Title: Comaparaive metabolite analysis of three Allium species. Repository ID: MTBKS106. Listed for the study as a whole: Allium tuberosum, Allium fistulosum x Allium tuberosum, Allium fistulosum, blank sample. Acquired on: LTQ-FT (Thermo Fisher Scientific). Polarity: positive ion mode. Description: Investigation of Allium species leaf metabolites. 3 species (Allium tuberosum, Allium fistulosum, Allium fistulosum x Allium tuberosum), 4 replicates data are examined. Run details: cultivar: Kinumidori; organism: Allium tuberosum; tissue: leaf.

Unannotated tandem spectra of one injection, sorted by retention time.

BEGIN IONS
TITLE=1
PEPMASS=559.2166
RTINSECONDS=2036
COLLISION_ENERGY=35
462.384 58
463.086 12
465.882 11
471.769 100
503.400 14
509.546 8
537.791 8
546.723 21
547.469 9
END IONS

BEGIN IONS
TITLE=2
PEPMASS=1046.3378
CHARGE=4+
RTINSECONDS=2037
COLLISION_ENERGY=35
626.724 22
645.501 29
670.904 100
818.793 25
917.319 42
988.965 29
992.107 63
992.774 30
1021.992 23
1028.050 46
1029.821 51
1160.908 24
1175.986 23
1178.556 71
1227.477 57
1231.695 31
1247.706 42
1257.337 61
1303.947 96
1328.415 89
1329.064 22
1356.857 22
END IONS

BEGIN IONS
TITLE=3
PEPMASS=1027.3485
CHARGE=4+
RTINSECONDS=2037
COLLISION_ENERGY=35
483.570 22
573.544 23
764.384 27
766.622 30
789.861 46
804.831 45
809.208 32
869.114 55
884.471 37
934.473 32
971.224 40
1009.175 24
1058.252 57
1108.356 21
1118.641 29
1235.549 21
1247.334 100
1256.268 23
1319.498 47
1358.072 26
1377.238 26
1457.364 35
END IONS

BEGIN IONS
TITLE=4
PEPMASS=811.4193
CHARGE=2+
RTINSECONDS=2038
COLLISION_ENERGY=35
665.835 12
666.517 8
680.050 64
681.005 12
722.636 15
736.309 70
737.095 100
787.877 15
788.628 15
793.200 11
794.026 5
801.701 6
994.379 5
1065.501 10
1066.391 6
1164.553 22
1165.537 13
1166.545 4
1221.671 10
1222.584 7
END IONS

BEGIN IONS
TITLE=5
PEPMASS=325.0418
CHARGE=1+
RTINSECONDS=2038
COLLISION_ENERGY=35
97.071 16
101.073 5
104.959 27
111.054 22
113.131 9
128.980 100
131.029 14
136.938 6
139.060 6
143.020 7
145.010 4
160.962 62
163.018 5
169.127 4
174.993 13
192.949 6
203.016 13
217.043 9
234.995 27
268.138 49
269.245 8
279.069 6
END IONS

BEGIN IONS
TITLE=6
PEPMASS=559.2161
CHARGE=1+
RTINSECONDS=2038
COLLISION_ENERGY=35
456.508 10
462.444 71
463.301 6
465.750 16
471.711 100
472.378 16
503.523 22
509.402 12
537.542 8
546.934 26
END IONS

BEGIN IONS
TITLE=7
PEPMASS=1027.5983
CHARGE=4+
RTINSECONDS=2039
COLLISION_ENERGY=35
556.591 28
610.347 26
627.874 37
642.368 30
781.690 28
804.272 21
859.503 52
911.471 29
920.659 30
950.300 31
984.851 23
991.941 36
997.780 40
1002.690 33
1135.053 56
1155.917 24
1185.098 59
1198.358 36
1206.290 63
1256.401 100
1276.865 22
1495.067 26
END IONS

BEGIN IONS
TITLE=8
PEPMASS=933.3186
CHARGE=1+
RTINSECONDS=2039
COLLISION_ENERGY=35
310.922 20
373.284 22
517.985 45
583.284 58
609.286 14
738.661 39
750.023 48
764.148 38
794.901 20
799.993 35
827.606 33
834.206 39
837.702 86
846.791 13
859.553 30
867.425 27
875.663 17
876.308 16
880.164 100
906.748 17
909.754 44
915.443 44
END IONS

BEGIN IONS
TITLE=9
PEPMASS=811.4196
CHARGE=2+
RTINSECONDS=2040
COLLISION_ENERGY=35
666.126 23
680.088 86
681.059 12
722.670 20
723.634 5
727.908 9
736.440 95
737.080 100
788.069 31
789.111 8
793.283 11
794.178 8
801.692 11
994.462 6
1065.494 10
1066.592 4
1164.519 24
1165.512 19
1166.653 5
1221.592 11
1222.584 7
END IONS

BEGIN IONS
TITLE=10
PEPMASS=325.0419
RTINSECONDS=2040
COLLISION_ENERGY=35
97.056 10
101.092 5
104.943 26
110.997 18
113.010 11
129.027 100
131.058 15
136.940 5
139.110 7
143.071 5
151.124 5
161.048 45
162.940 8
164.948 5
175.036 11
203.015 13
217.024 10
234.966 26
268.121 75
269.138 11
279.023 8
END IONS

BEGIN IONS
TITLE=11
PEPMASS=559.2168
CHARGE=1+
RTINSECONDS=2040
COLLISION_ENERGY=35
462.538 66
465.916 13
471.805 100
503.554 17
509.348 10
537.609 5
546.956 20
END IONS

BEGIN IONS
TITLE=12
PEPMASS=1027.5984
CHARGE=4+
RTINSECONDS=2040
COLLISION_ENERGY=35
556.203 52
773.070 75
808.146 76
864.411 47
889.021 53
900.445 37
929.147 56
949.479 79
997.738 100
1008.247 85
1017.381 41
1056.383 36
1105.324 65
1163.352 54
1180.977 67
1206.971 52
1232.587 43
1238.592 52
1303.948 45
1313.576 52
1358.071 65
1413.934 53
END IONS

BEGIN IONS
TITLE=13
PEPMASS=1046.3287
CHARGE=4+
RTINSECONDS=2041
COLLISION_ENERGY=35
496.391 75
633.540 35
661.464 32
676.500 29
704.341 41
727.945 41
845.641 55
854.046 59
882.441 30
883.681 66
990.843 36
1006.708 73
1027.722 37
1149.182 83
1177.133 49
1227.691 40
1230.447 39
1271.566 44
1322.132 100
1327.951 94
1341.361 67
1356.876 45
END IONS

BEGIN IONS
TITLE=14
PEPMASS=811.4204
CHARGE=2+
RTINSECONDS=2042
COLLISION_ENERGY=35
665.838 11
666.538 12
679.838 44
680.506 53
722.676 20
728.069 7
736.343 100
737.051 95
788.131 34
789.103 7
793.132 12
794.110 6
801.752 8
994.516 5
995.473 4
1065.507 11
1066.581 8
1164.580 26
1165.550 15
1166.534 5
1221.573 12
1222.574 7
END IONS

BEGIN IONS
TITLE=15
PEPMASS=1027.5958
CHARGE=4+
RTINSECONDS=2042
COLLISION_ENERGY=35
668.976 45
774.141 30
789.408 41
829.610 54
859.096 33
882.565 31
893.660 37
900.208 68
908.290 51
949.578 38
950.910 82
979.104 43
998.062 37
1088.136 46
1104.738 77
1106.394 78
1163.094 38
1198.391 53
1206.790 39
1247.642 38
1256.202 100
1348.832 33
END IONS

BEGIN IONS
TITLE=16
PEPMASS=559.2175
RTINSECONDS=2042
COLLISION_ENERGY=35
456.355 6
462.501 69
466.431 5
471.780 100
472.707 4
503.498 16
509.436 9
543.879 4
546.491 7
547.174 19
END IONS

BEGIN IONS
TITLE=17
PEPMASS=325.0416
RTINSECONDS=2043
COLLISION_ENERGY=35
97.028 5
105.030 13
111.099 11
113.077 5
129.090 38
131.068 5
160.953 23
175.054 6
234.960 11
268.145 100
269.177 21
278.985 19
END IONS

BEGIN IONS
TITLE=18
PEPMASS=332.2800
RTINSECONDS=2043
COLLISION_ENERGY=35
248.196 8
265.025 8
268.105 18
272.063 23
277.106 8
282.845 10
285.766 16
290.960 54
303.931 29
304.964 10
305.920 9
306.785 11
309.333 25
311.921 20
314.305 100
315.089 24
315.933 24
316.947 43
318.312 15
319.301 8
325.053 14
329.230 9
END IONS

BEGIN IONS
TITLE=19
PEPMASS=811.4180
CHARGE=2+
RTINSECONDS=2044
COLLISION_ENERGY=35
665.990 12
679.911 30
680.545 25
722.585 12
736.617 100
737.553 17
788.085 16
792.941 4
793.675 6
801.734 7
1065.508 7
1164.574 15
1165.595 10
1221.632 7
1222.686 5
END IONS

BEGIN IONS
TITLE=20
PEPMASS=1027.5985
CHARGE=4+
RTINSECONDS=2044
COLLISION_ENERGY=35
626.353 61
687.428 38
793.459 38
838.031 37
866.186 28
888.698 32
891.712 77
892.550 31
900.098 26
944.299 31
950.906 51
983.481 29
984.375 34
1104.539 33
1139.653 27
1163.353 52
1183.691 27
1189.685 37
1209.467 54
1257.062 100
1313.097 57
1342.143 30
END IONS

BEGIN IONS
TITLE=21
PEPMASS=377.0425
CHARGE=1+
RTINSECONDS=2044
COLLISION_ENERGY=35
308.054 45
308.965 100
END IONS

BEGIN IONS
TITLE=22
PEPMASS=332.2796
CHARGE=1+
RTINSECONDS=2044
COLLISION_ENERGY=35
155.018 9
178.107 7
239.258 9
261.302 17
268.806 11
276.165 14
282.748 10
285.978 21
289.067 6
290.058 15
290.808 20
296.304 11
304.146 23
305.991 11
314.300 100
315.274 18
317.069 32
318.023 28
322.774 17
324.113 45
325.691 15
330.088 11
END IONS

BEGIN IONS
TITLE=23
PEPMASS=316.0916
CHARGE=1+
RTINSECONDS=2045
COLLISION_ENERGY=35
251.283 6
280.261 81
281.261 6
297.301 37
298.282 100
END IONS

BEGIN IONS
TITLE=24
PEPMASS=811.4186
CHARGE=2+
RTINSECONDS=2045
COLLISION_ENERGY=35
665.896 9
680.090 43
681.027 11
722.635 13
736.598 100
737.477 19
788.065 19
789.126 5
793.680 7
801.756 8
1065.496 8
1164.620 16
1165.566 9
1221.584 6
1222.619 5
END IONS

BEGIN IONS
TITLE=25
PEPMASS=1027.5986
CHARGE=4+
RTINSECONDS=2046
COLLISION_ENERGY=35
725.752 33
829.736 29
896.436 25
901.115 41
949.559 41
958.930 78
966.354 42
980.528 100
991.898 39
997.871 45
998.509 60
1009.794 25
1010.524 58
1155.238 40
1163.584 31
1186.651 31
1241.493 33
1246.808 52
1256.169 51
1257.043 53
1356.931 50
1614.783 32
END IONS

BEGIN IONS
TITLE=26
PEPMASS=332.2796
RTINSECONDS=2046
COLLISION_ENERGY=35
162.013 17
194.076 5
247.875 7
260.985 10
263.115 5
264.215 6
274.154 6
277.234 4
279.110 6
285.812 6
289.220 6
290.927 38
303.794 22
304.988 14
305.862 8
312.710 12
314.227 100
314.951 10
316.656 17
317.685 17
322.888 8
323.983 5
END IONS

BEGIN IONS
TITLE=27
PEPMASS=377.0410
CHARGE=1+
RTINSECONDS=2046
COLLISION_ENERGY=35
307.995 36
308.938 100
END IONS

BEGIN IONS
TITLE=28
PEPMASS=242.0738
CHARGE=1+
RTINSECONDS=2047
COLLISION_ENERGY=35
72.073 8
83.912 7
88.066 18
135.179 7
144.045 9
151.904 8
168.050 11
170.961 7
175.913 9
177.995 8
180.974 13
189.219 7
199.992 9
201.008 100
203.916 11
206.055 42
214.135 17
215.051 8
221.262 43
223.863 78
225.863 28
229.965 36
END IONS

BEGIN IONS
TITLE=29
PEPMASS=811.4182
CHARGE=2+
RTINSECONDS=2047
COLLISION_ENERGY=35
665.828 7
666.583 7
679.772 29
680.537 31
722.608 11
736.595 100
737.588 15
788.142 17
789.081 6
793.303 8
801.760 6
1065.457 7
1164.537 16
1165.555 10
1221.580 7
1222.641 5
END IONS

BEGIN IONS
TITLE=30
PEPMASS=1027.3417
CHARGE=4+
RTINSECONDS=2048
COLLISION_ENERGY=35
627.948 41
709.445 26
786.486 22
824.022 32
857.109 25
870.628 34
899.987 22
920.454 41
922.732 31
976.601 24
988.776 97
997.949 20
1000.505 29
1047.791 21
1126.115 26
1135.369 21
1206.960 100
1247.313 37
1256.763 59
1357.858 21
1413.213 31
1414.411 23
END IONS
